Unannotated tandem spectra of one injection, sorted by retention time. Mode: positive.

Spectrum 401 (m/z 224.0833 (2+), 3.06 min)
{"mz": [67.055, 115.055, 116.063, 125.015, 128.062, 129.070, 151.030, 153.070, 154.078, 163.031, 165.010, 179.062, 189.047, 206.072, 207.057, 215.100, 215.125, 224.084], "int": [5, 2, 3, 87, 5, 4, 2, 3, 2, 4, 4, 39, 4, 6, 100, 2, 8, 36]}

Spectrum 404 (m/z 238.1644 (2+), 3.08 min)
{"mz": [67.055, 115.055, 116.062, 125.015, 128.062, 129.070, 151.031, 152.027, 153.070, 154.077, 163.031, 165.010, 179.062, 189.047, 207.057, 220.089], "int": [4, 3, 4, 100, 7, 4, 3, 6, 2, 3, 7, 3, 29, 4, 50, 45]}

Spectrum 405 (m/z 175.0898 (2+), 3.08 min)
{"mz": [51.983, 58.996, 59.050, 59.991, 70.066, 72.045, 72.999, 78.268, 86.007, 88.022, 88.076, 96.966, 100.534, 130.032, 157.086, 175.090, 186.941], "int": [2, 2, 4, 7, 8, 3, 5, 2, 33, 100, 63, 2, 2, 72, 3, 15, 3]}

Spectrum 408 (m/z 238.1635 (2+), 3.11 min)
{"mz": [67.055, 89.039, 115.055, 116.062, 125.015, 128.062, 129.070, 151.031, 152.026, 153.069, 154.077, 163.031, 165.010, 179.062, 189.047, 207.057, 220.089], "int": [5, 2, 3, 4, 100, 6, 4, 2, 6, 2, 3, 7, 4, 31, 4, 49, 49]}

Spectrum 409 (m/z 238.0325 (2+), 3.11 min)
{"mz": [67.055, 89.039, 115.055, 116.062, 125.015, 128.062, 129.070, 141.010, 151.031, 152.026, 153.070, 154.078, 163.031, 165.010, 179.062, 189.047, 207.057, 220.089], "int": [4, 2, 3, 4, 100, 7, 4, 2, 3, 6, 3, 3, 7, 4, 30, 3, 51, 49]}

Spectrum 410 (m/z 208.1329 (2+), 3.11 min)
{"mz": [67.055, 69.034, 85.648, 87.045, 100.533, 106.066, 107.074, 121.089, 122.097, 125.015, 126.019, 166.014, 180.065, 190.050, 190.123, 208.133, 215.657, 215.682], "int": [4, 8, 4, 80, 4, 4, 7, 7, 86, 21, 29, 5, 27, 4, 37, 100, 13, 6]}

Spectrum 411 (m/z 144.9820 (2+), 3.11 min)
{"mz": [50.673, 55.838, 62.930, 64.387, 79.344, 88.022, 121.966, 131.069, 134.497, 144.982], "int": [3, 3, 58, 3, 3, 12, 100, 4, 3, 10]}

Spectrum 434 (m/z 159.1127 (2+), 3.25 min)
{"mz": [70.029, 70.066, 72.045, 87.027, 88.076, 114.055, 159.113], "int": [7, 12, 35, 5, 100, 15, 20]}

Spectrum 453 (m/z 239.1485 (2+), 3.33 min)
{"mz": [56.050, 67.055, 89.060, 125.016, 126.019, 129.065, 133.086, 151.096, 164.035, 176.107, 179.062, 180.066, 193.134, 207.057, 208.061, 217.091, 221.092, 221.129], "int": [16, 6, 100, 57, 60, 6, 52, 5, 7, 7, 8, 33, 52, 8, 55, 13, 64, 31]}

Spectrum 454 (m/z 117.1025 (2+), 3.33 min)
{"mz": [51.211, 51.291, 54.377, 55.400, 56.547, 72.045, 74.097, 78.236, 81.629, 88.357, 93.877, 100.076, 103.697, 117.103], "int": [3, 3, 3, 3, 4, 62, 100, 4, 3, 4, 3, 65, 4, 28]}

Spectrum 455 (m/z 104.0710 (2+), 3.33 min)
{"mz": [57.034, 60.082, 62.743, 78.268, 86.061, 92.066, 104.071, 115.786], "int": [74, 54, 38, 49, 100, 34, 67, 37]}

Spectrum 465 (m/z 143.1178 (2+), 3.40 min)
{"mz": [55.055, 61.040, 67.763, 83.086, 85.873, 88.356, 94.032, 115.402, 133.841, 143.118], "int": [31, 88, 2, 33, 2, 2, 2, 2, 2, 100]}

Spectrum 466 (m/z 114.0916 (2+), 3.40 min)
{"mz": [68.050, 69.071, 72.082, 79.055, 82.499, 86.072, 96.081, 97.065, 114.092], "int": [3, 11, 2, 10, 1, 2, 9, 2, 100]}

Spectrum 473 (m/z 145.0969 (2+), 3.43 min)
{"mz": [52.815, 53.418, 56.108, 62.657, 62.930, 70.030, 70.066, 88.076, 114.055, 121.967, 145.097, 157.075], "int": [4, 4, 4, 4, 16, 4, 17, 100, 6, 21, 7, 5]}

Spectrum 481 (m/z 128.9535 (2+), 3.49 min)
{"mz": [50.273, 50.792, 56.548, 57.377, 62.982, 63.418, 65.334, 71.215, 78.269, 81.395, 128.954], "int": [6, 6, 6, 5, 35, 6, 6, 6, 5, 6, 100]}

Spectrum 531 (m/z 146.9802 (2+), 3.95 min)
{"mz": [64.928, 81.929, 119.087, 123.965, 132.924, 146.980], "int": [62, 5, 5, 100, 4, 10]}

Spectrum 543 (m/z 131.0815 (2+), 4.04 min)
{"mz": [70.029, 70.066, 88.076, 114.055, 131.082], "int": [3, 25, 100, 5, 10]}

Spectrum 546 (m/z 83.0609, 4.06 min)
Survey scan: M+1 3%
{"mz": [54.482, 69.811, 83.061], "int": [33, 44, 100]}

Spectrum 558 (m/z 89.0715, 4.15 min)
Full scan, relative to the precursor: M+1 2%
{"mz": [72.045, 89.072], "int": [100, 11]}

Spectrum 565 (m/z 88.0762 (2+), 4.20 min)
{"mz": [53.995, 59.035, 61.319, 62.659, 63.463, 68.050, 70.066, 73.314, 88.076, 94.715], "int": [2, 2, 2, 2, 2, 2, 38, 2, 100, 2]}

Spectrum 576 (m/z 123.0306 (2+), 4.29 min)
{"mz": [53.039, 78.035, 80.050, 96.045, 106.029], "int": [3, 13, 100, 19, 5]}

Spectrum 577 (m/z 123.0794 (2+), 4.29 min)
{"mz": [53.039, 78.035, 80.050, 96.045, 106.029], "int": [3, 13, 100, 19, 5]}

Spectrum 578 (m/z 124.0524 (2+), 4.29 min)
{"mz": [53.039, 54.043, 78.035, 79.038, 80.050, 81.053, 96.045, 97.048, 107.033], "int": [2, 4, 3, 9, 28, 100, 7, 23, 6]}

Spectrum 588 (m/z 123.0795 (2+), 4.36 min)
{"mz": [53.039, 78.034, 80.050, 96.045, 106.029], "int": [4, 14, 100, 20, 5]}

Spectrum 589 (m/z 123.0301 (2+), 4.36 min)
{"mz": [53.039, 78.034, 80.050, 96.045, 106.029], "int": [3, 12, 100, 20, 5]}

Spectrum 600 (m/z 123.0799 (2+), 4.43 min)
{"mz": [53.039, 78.035, 80.050, 96.045, 106.029], "int": [3, 14, 100, 20, 5]}

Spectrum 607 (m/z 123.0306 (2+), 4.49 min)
{"mz": [53.039, 78.035, 80.050, 96.045, 106.029], "int": [3, 14, 100, 20, 5]}

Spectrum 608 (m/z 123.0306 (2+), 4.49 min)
{"mz": [53.039, 78.034, 80.050, 96.045, 106.029], "int": [3, 14, 100, 20, 5]}

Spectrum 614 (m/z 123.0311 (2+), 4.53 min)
{"mz": [53.039, 78.035, 80.050, 96.045, 106.029], "int": [3, 12, 100, 19, 4]}

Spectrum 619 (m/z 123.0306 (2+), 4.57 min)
{"mz": [53.039, 78.035, 80.050, 96.045, 106.029], "int": [3, 12, 100, 20, 5]}

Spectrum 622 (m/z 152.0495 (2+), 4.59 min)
{"mz": [54.325, 58.029, 61.002, 72.464, 79.026, 86.060, 87.018, 90.001, 90.455, 92.047, 102.209, 105.041, 108.011, 134.026, 152.050], "int": [7, 7, 100, 6, 20, 7, 67, 36, 5, 6, 5, 57, 33, 55, 63]}

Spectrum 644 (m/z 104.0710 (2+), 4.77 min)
{"mz": [51.524, 57.034, 59.944, 62.061, 86.061, 87.045, 104.071, 114.489], "int": [19, 36, 22, 100, 65, 29, 28, 23]}

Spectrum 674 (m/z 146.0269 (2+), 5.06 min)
{"mz": [58.996, 59.507, 65.204, 69.748, 71.154, 86.991, 88.354, 100.022, 105.001, 121.844, 133.841, 139.052, 146.027, 157.079], "int": [59, 4, 4, 4, 4, 17, 5, 100, 24, 4, 5, 5, 47, 4]}

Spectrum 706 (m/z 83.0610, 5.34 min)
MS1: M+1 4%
{"mz": [61.041, 62.658, 83.061], "int": [44, 42, 100]}

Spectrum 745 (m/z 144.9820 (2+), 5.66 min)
{"mz": [51.669, 61.108, 62.930, 80.562, 90.463, 100.490, 100.532, 103.956, 121.966, 133.845, 144.982, 149.161], "int": [2, 2, 58, 2, 2, 2, 2, 3, 100, 2, 10, 2]}

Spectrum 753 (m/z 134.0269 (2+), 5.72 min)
{"mz": [58.996, 61.012, 86.990, 88.022, 105.001, 134.027], "int": [12, 3, 4, 100, 3, 17]}

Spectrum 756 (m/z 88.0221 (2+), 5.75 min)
{"mz": [56.549, 57.105, 58.996, 59.194, 61.011, 70.066, 86.430, 88.022, 98.136, 99.705], "int": [3, 2, 44, 2, 15, 4, 2, 100, 2, 2]}

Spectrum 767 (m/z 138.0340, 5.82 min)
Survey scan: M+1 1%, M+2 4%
{"mz": [61.002, 90.000, 91.026, 138.034], "int": [10, 4, 100, 16]}

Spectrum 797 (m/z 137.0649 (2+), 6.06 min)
{"mz": [58.072, 63.920, 78.251, 88.357, 93.028, 95.044, 119.035, 120.030, 120.040, 137.066], "int": [1, 1, 1, 1, 2, 3, 2, 2, 12, 100]}

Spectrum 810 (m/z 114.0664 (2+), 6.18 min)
{"mz": [56.548, 72.045, 86.072, 96.082, 104.082, 114.067, 117.144], "int": [3, 3, 16, 3, 4, 100, 3]}

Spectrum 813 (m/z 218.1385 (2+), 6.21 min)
{"mz": [57.034, 60.082, 85.029, 159.065, 218.138], "int": [4, 14, 100, 23, 67]}

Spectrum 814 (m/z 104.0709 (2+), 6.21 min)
{"mz": [56.409, 57.034, 58.066, 69.811, 86.060, 104.071, 108.407], "int": [51, 100, 55, 48, 73, 70, 53]}

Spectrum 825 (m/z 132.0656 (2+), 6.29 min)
{"mz": [56.546, 65.294, 90.056, 95.332, 100.529, 130.084], "int": [14, 13, 100, 11, 16, 12]}

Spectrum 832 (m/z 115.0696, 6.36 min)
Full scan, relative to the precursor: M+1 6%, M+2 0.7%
{"mz": [86.072, 87.069, 87.075, 115.070], "int": [4, 4, 13, 100]}

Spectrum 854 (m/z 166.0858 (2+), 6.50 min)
{"mz": [93.070, 103.055, 107.024, 120.081, 124.051, 131.049, 149.046], "int": [3, 18, 2, 100, 8, 3, 14]}

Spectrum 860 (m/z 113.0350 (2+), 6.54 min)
{"mz": [53.457, 56.548, 68.014, 70.029, 70.066, 74.204, 75.130, 85.753, 95.025, 96.009, 96.081, 100.698, 104.691, 113.035, 125.756], "int": [2, 2, 2, 53, 3, 1, 1, 2, 5, 30, 2, 2, 1, 100, 2]}

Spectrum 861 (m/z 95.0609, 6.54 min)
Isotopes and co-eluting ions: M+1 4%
{"mz": [54.035, 54.165, 68.050, 75.799, 95.061], "int": [22, 3, 40, 3, 100]}

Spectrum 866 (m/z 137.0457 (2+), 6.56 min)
{"mz": [55.030, 67.030, 82.041, 83.083, 92.025, 94.041, 110.035, 119.036, 119.927, 137.046, 157.084], "int": [3, 1, 3, 1, 1, 6, 12, 9, 1, 100, 1]}

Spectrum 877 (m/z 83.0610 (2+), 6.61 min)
{"mz": [56.548, 56.686, 83.061], "int": [34, 39, 100]}

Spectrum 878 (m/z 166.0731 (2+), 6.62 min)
{"mz": [79.055, 91.055, 93.070, 103.055, 120.081, 131.049, 166.072], "int": [2, 2, 3, 18, 100, 4, 3]}

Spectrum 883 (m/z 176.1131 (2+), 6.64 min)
{"mz": [85.075, 100.094, 111.081, 129.105, 140.079, 176.114], "int": [3, 3, 18, 100, 3, 7]}

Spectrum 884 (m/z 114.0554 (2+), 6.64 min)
{"mz": [55.019, 60.045, 72.045, 86.072, 104.082], "int": [19, 7, 63, 100, 9]}

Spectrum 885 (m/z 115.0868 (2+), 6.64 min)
{"mz": [70.066, 87.075, 97.077, 115.087], "int": [100, 3, 5, 15]}

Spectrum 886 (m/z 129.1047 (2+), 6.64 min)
{"mz": [57.053, 58.065, 89.204, 98.078, 98.196, 100.094, 101.070, 111.081, 129.105], "int": [3, 1, 1, 5, 2, 7, 3, 36, 100]}

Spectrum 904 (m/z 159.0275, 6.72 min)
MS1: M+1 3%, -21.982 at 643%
{"mz": [52.077, 70.066, 85.029, 159.028], "int": [1, 7, 4, 100]}

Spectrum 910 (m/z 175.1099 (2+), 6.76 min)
{"mz": [72.081, 97.075, 110.078, 111.081, 128.101, 129.105, 139.076, 175.110], "int": [2, 2, 20, 3, 100, 9, 4, 6]}

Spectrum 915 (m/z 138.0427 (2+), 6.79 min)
{"mz": [55.030, 56.033, 67.030, 68.033, 82.041, 83.037, 83.044, 93.028, 94.040, 95.037, 95.044, 110.035, 111.032, 111.039, 120.040], "int": [19, 14, 7, 6, 16, 10, 22, 7, 18, 13, 54, 34, 15, 91, 100]}

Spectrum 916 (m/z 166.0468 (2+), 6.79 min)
{"mz": [79.055, 93.070, 103.055, 120.081, 131.049], "int": [2, 3, 18, 100, 3]}

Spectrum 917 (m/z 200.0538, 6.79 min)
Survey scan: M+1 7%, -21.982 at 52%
{"mz": [159.028], "int": [100]}

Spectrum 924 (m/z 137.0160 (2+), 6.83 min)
{"mz": [55.030, 67.030, 82.041, 92.025, 94.040, 110.035, 119.035], "int": [22, 9, 26, 8, 56, 100, 86]}

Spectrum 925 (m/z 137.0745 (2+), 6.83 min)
{"mz": [55.030, 67.030, 82.041, 92.025, 94.041, 110.035, 119.035], "int": [24, 10, 27, 8, 58, 100, 96]}

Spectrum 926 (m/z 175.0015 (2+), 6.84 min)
{"mz": [72.082, 99.090, 110.078, 111.081, 128.101, 129.105, 139.076, 157.087], "int": [3, 3, 17, 3, 100, 9, 3, 3]}

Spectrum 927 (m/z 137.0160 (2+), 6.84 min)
{"mz": [55.030, 67.030, 82.041, 92.025, 94.040, 110.035, 119.035], "int": [26, 10, 29, 7, 52, 100, 95]}

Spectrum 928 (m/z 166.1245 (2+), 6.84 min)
{"mz": [93.070, 103.055, 120.081, 131.049], "int": [3, 17, 100, 3]}

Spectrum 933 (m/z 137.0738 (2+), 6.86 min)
{"mz": [55.030, 67.030, 82.041, 92.025, 94.041, 110.035, 119.035], "int": [23, 9, 24, 7, 55, 100, 93]}

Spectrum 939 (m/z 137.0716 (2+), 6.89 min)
{"mz": [55.030, 67.030, 82.041, 92.025, 94.040, 110.035, 119.035], "int": [23, 10, 29, 7, 52, 100, 95]}

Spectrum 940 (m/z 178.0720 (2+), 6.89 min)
{"mz": [94.041, 110.035, 119.035, 129.105, 137.046], "int": [5, 7, 7, 3, 100]}

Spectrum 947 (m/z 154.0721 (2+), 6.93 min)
{"mz": [69.786, 70.914, 78.728, 85.870, 91.596, 102.039, 103.802, 105.064, 115.404, 137.046], "int": [29, 25, 25, 25, 27, 27, 23, 23, 28, 100]}

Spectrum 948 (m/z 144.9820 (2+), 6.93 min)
{"mz": [62.930, 68.060, 83.366, 84.114, 96.183, 102.662, 115.402, 118.894, 121.966, 144.983], "int": [59, 3, 3, 4, 4, 4, 5, 4, 100, 12]}

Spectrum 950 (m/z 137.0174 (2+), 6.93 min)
{"mz": [55.030, 67.030, 82.041, 92.025, 94.040, 110.035, 119.035], "int": [23, 10, 27, 9, 56, 100, 95]}

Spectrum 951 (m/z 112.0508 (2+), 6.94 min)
{"mz": [57.116, 67.030, 68.014, 69.045, 69.786, 69.854, 72.909, 73.674, 94.040, 95.024, 95.061, 100.859, 112.051], "int": [1, 2, 2, 7, 1, 1, 1, 1, 3, 24, 5, 1, 100]}

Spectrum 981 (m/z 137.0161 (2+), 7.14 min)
{"mz": [55.030, 67.030, 82.041, 92.025, 94.041, 110.035, 119.035], "int": [22, 9, 30, 9, 57, 100, 97]}

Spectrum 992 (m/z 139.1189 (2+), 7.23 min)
{"mz": [63.947, 72.404, 81.045, 92.111, 106.909, 122.072, 133.840, 134.309, 139.119, 157.075], "int": [2, 2, 15, 100, 2, 7, 2, 2, 3, 2]}

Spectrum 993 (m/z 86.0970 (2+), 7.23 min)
{"mz": [58.882, 62.636, 69.812, 86.097, 88.358], "int": [15, 17, 19, 100, 17]}

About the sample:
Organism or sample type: Mus musculus
Mass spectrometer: Thermo Q Exactive HF hybrid Orbitrap
Preparation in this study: Retinas (six pooled per replicate) bead-homogenized, extracted with 80% methanol, dried, reconstituted in water; HILIC (SeQuant ZIC-pHILIC) LC-MS/MS on Q Exactive HF Orbitrap.
Strain: C57BL/6J
Time: postnatal day 10
Health: hyperglycemia-associated retinopathy (phase I ROP model)
Method: HILIC; SeQuant ZIC-pHILIC (150 x 2.1mm, 5um)
Treatment: streptozotocin 50 mg/kg/day i.p. P1-P9
Extract: 80% methanol
Material: Retina
Data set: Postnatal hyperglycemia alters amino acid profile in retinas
